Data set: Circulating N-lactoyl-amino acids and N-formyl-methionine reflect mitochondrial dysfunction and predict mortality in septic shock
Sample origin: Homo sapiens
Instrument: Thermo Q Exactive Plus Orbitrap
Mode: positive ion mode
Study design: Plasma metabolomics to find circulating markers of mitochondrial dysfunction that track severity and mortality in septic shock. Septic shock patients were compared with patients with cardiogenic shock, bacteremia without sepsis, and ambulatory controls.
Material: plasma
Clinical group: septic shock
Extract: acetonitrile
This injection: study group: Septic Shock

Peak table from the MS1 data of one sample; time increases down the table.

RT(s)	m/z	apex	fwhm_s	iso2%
856	192.088	4.5e4	16	-
856	186.149	4.3e4	9	-
856	223.064	4.2e4	14	-
856	223.045	4.0e4	97	-
858	120.056	2.2e5	13	-
858	316.188	1.4e5	8	-
858	329.005	1.4e5	8	-
858	327.008	1.3e5	9	-
858	137.071	1.1e5	14	-
858	136.062	1.1e5	515	-
858	128.107	9.7e4	193	-
858	214.180	8.4e4	8	-
858	200.164	6.7e4	8	-
858	143.118	6.2e4	12	-
858	263.038	6.0e4	91	-
858	149.082	6.0e4	12	-
858	220.133	5.9e4	9	-
858	173.082	5.8e4	11	-
858	294.206	5.4e4	7	-
858	199.169	5.3e4	12	-
858	163.075	4.8e4	9	-
858	135.067	4.5e4	16	-
858	98.984	4.5e4	9	-
858	332.162	4.2e4	7	-
858	153.066	4.0e4	428	-
858	331.002	3.7e4	9	-
859	228.196	2.1e5	9	-
859	134.071	9.7e4	17	-
859	174.077	8.1e4	12	-
859	399.250	6.0e4	8	-
859	158.154	5.0e4	9	-
859	473.264	4.5e4	8	-
860	279.159	1.6e5	11	-
860	415.211	1.0e5	9	-
860	432.238	6.4e4	8	-
862	290.269	6.1e5	9	-
862	149.023	4.2e5	12	-
862	313.143	3.8e5	12	-
862	91.054	1.7e5	92	-
862	205.086	1.1e5	12	-
862	262.238	8.5e4	11	-
862	288.253	7.8e4	11	-
862	258.243	4.8e4	9	-
862	358.201	4.3e4	9	-
862	179.118	3.5e4	11	-
862	353.266	3.3e4	7	-
863	188.176	2.9e5	47	-
863	256.263	7.8e4	8	-
863	282.279	6.4e4	9	-
863	318.300	5.8e4	9	-
863	228.232	5.5e4	13	-
866	758.569	8.6e4	9	-
867	125.107	9.0e4	11	-
869	122.096	7.1e5	8	-
869	142.123	9.9e4	22	-
869	258.279	9.9e4	9	-
869	172.169	4.0e4	8	-
869	218.936	3.9e4	87	-
869	156.138	3.6e4	22	-
872	274.274	6.2e4	8	-
872	353.027	5.5e4	42	-
872	361.020	4.9e4	45	-
873	278.903	5.2e4	88	-
873	302.939	3.6e4	61	-
875	246.243	1.6e5	8	-
877	218.211	4.3e4	7	-
879	118.086	6.7e5	7	-
879	139.123	7.7e4	9	-
880	339.038	1.2e5	46	-
880	111.092	6.5e4	45	-
880	216.099	3.7e4	11	-
881	304.300	1.9e5	8	-
881	346.310	8.7e4	8	-
883	348.326	1.1e5	8	-
883	224.095	8.8e4	55	-
883	337.049	5.8e4	35	-
883	375.098	4.7e4	71	-
883	219.174	4.5e4	8	-
884	118.086	7.2e5	17	-
884	359.124	2.2e5	68	-
884	281.048	1.6e5	79	-
884	332.331	3.8e4	10	-
884	242.284	3.7e4	7	-
884	242.973	3.6e4	59	-
885	230.248	3.4e5	7	-
885	317.056	3.1e5	54	4
885	315.067	1.2e5	38	17
885	430.161	1.0e5	164	-
885	396.916	7.7e4	57	17
885	330.098	5.5e4	92	-
885	270.279	4.5e4	8	-
887	391.960	7.0e4	41	-
888	202.217	1.3e5	8	-
889	174.185	3.4e4	12	-
892	360.985	6.3e4	58	-
892	275.094	6.2e4	78	-
893	288.087	7.6e4	62	-
893	266.106	6.4e4	95	-
893	408.180	5.3e4	51	-
893	334.137	4.8e4	47	-
896	191.154	1.5e5	16	-
896	289.071	8.7e4	82	-
896	312.155	4.4e4	51	-
897	337.142	1.9e5	133	-
897	386.124	9.0e4	66	-
897	165.139	7.3e4	9	-
897	400.887	6.0e4	63	-
897	265.116	5.3e4	47	-
897	199.180	4.8e4	111	-
897	310.132	4.6e4	80	-
897	346.131	4.2e4	80	-
897	278.106	4.1e4	49	-
897	382.877	3.8e4	61	-
897	360.127	3.6e4	64	-
897	302.982	3.6e4	53	-
897	290.105	3.5e4	58	-
900	75.055	5.1e5	442	-
901	177.139	1.7e5	12	-
901	185.165	3.4e4	7	-
904	74.096	3.8e5	445	-
904	137.107	2.5e5	13	-
904	120.081	2.4e5	13	-
904	322.910	7.9e4	66	-
904	304.899	4.5e4	70	-
905	144.982	1.7e5	51	-
905	146.980	7.4e4	78	-
905	518.900	3.7e4	42	-
908	136.112	3.6e4	8	-
908	346.946	3.6e4	61	-
914	700.627	7.8e4	21	-
919	876.801	5.8e4	15	-
919	166.086	5.4e4	49	-
921	118.123	4.8e5	419	-
921	115.095	4.3e4	82	-
923	780.552	4.3e4	11	-
925	118.123	4.7e5	4	-
925	100.112	4.4e5	38	-
925	758.569	3.5e5	11	-
925	425.187	2.6e5	16	34
925	760.584	1.3e5	15	14
925	137.071	1.1e5	17	-
925	810.600	9.8e4	13	19
925	107.967	7.1e4	25	-
925	80.948	6.1e4	36	-
925	787.604	4.7e4	17	-
929	99.068	4.4e5	5	-
929	109.063	2.4e5	5	-
929	190.108	1.6e5	6	-
